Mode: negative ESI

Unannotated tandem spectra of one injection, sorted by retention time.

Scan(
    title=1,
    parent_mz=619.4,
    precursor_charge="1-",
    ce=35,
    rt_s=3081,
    peaks={337.4: 10, 353.0: 11, 396.1: 16, 437.5: 12, 453.1: 18, 454.3: 10, 482.6: 22, 483.7: 25, 533.3: 11, 550.4: 53, 551.5: 50, 552.6: 13, 572.3: 32, 573.8: 100, 588.4: 11, 598.4: 10, 600.8: 22, 602.2: 22}
)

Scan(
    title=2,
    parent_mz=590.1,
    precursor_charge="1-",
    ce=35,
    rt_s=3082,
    peaks={207.0: 57, 304.2: 73, 305.1: 9, 448.8: 100, 449.8: 23, 452.6: 10, 520.1: 16, 521.2: 12, 522.1: 15, 522.8: 71, 532.0: 92, 532.9: 21, 541.9: 15, 542.7: 11, 543.5: 16, 544.3: 16, 553.0: 8, 571.0: 16}
)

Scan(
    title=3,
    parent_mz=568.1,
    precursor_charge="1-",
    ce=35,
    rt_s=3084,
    peaks={207.0: 28, 304.0: 17, 347.9: 100, 521.9: 5}
)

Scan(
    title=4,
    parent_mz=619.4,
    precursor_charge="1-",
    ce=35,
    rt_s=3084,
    peaks={460.2: 26, 467.1: 16, 477.9: 23, 480.9: 19, 482.9: 21, 483.5: 32, 550.2: 30, 551.2: 62, 552.1: 28, 552.8: 64, 571.7: 49, 572.8: 52, 573.9: 100, 574.8: 16, 591.8: 19, 596.0: 37, 601.0: 51, 602.5: 19}
)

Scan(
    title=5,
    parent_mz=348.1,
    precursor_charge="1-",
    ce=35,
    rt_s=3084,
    peaks={207.0: 100, 208.0: 11, 290.9: 28, 304.0: 98, 305.0: 17}
)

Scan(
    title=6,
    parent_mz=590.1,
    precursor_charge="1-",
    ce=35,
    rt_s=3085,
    peaks={207.0: 72, 304.1: 76, 304.9: 15, 448.9: 100, 449.9: 27, 452.1: 7, 519.9: 14, 521.0: 27, 522.2: 8, 522.9: 77, 532.0: 68, 532.9: 15, 541.8: 12, 543.0: 20, 543.8: 8, 545.0: 14, 568.1: 6, 571.0: 6}
)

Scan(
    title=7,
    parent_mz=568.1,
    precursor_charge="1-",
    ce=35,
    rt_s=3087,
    peaks={207.1: 17, 304.1: 13, 347.9: 100, 499.5: 4, 500.9: 5}
)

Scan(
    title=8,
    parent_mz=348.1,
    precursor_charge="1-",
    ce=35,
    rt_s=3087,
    peaks={207.0: 98, 208.0: 12, 290.8: 26, 292.9: 4, 304.0: 100, 305.0: 19}
)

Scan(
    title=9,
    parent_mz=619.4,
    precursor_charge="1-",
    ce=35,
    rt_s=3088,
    peaks={334.2: 10, 437.7: 22, 447.1: 11, 483.9: 35, 487.9: 8, 514.3: 7, 535.0: 15, 550.0: 29, 550.9: 26, 552.1: 38, 556.5: 8, 564.8: 13, 572.5: 14, 573.8: 100, 588.5: 10, 598.5: 9, 601.3: 14, 602.4: 8}
)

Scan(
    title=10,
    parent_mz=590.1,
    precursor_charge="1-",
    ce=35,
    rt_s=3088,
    peaks={207.0: 51, 304.1: 94, 305.0: 10, 448.9: 100, 464.7: 8, 475.1: 11, 498.0: 15, 519.8: 9, 520.9: 22, 522.1: 25, 522.9: 76, 530.2: 8, 532.0: 50, 533.0: 22, 542.0: 29, 543.0: 28, 545.0: 18, 545.9: 8}
)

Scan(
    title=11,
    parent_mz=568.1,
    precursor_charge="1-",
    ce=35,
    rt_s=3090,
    peaks={207.1: 18, 304.1: 13, 347.8: 100, 348.7: 5, 500.8: 5, 506.1: 5, 521.9: 7}
)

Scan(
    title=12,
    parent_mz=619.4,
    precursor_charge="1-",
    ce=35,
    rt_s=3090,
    peaks={309.0: 17, 355.0: 17, 374.1: 24, 435.7: 17, 462.8: 23, 483.8: 57, 484.7: 18, 549.9: 52, 550.9: 27, 551.7: 100, 571.8: 51, 573.4: 40, 574.2: 51, 575.2: 21, 595.1: 20, 596.6: 54, 601.4: 20, 602.0: 28}
)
